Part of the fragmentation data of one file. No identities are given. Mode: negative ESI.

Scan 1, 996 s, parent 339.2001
strong (>30%): 339.200
weak (<5%): 76.930 78.958 96.970 183.013 198.917 200.922 302.870

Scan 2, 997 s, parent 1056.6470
strong (>30%): 106.928 452.176 540.305 540.388 663.193 697.888

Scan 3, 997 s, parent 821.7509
strong (>30%): 96.970 176.936
medium (5-30%): 101.036 194.947 211.155 676.916

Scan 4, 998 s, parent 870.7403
strong (>30%): 96.970 176.936 194.947 442.805 460.816 478.826 576.803
medium (5-30%): 78.959 87.864 184.091 302.860 403.298 483.541 716.890

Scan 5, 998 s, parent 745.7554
strong (>30%): 78.959 96.970
medium (5-30%): 61.068 100.995 181.783 426.813 553.157

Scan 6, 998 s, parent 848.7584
strong (>30%): 194.947 456.846
medium (5-30%): 176.936 188.887 216.928 221.023 323.818 435.835 770.443 787.844

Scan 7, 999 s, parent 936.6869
strong (>30%): 650.670 686.692 704.710 722.718
medium (5-30%): 81.922 83.100 89.876 211.201 398.473 448.717 647.895

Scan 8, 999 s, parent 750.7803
strong (>30%): 420.826 438.836 456.847
medium (5-30%): 96.970 124.150 129.853 176.937 194.946 216.928 318.875 402.815 406.655 677.437
weak (<5%): 141.949

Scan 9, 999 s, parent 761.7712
strong (>30%): 96.970 176.936 194.947
medium (5-30%): 78.959 173.103 186.001 217.987 415.886 442.082 494.728

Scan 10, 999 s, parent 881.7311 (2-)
strong (>30%): 176.936 194.946 197.689 216.928 319.760 422.078 525.774 587.798 588.278 825.004 980.647 1307.494 1528.345 1642.453

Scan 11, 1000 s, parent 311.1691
strong (>30%): 311.169
weak (<5%): 101.861 149.097 163.062 183.012 185.996

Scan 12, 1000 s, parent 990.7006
strong (>30%): 96.970 176.938 273.107 376.191 415.129 544.756 562.769 580.780 598.791

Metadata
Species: Homo sapiens
Mass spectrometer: Thermo Q Exactive Orbitrap
Preparation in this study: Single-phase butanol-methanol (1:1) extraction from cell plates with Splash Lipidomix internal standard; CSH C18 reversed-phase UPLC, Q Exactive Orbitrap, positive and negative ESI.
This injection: material: LNCaP AI cells; strain: LNCaP AI; method: negative polarity, reversed-phase C18; extract: butanol-methanol (1:1); chromatography: Reversed phase; Acquity CSH C18 (100 x 2.1mm, 1.7um)
Data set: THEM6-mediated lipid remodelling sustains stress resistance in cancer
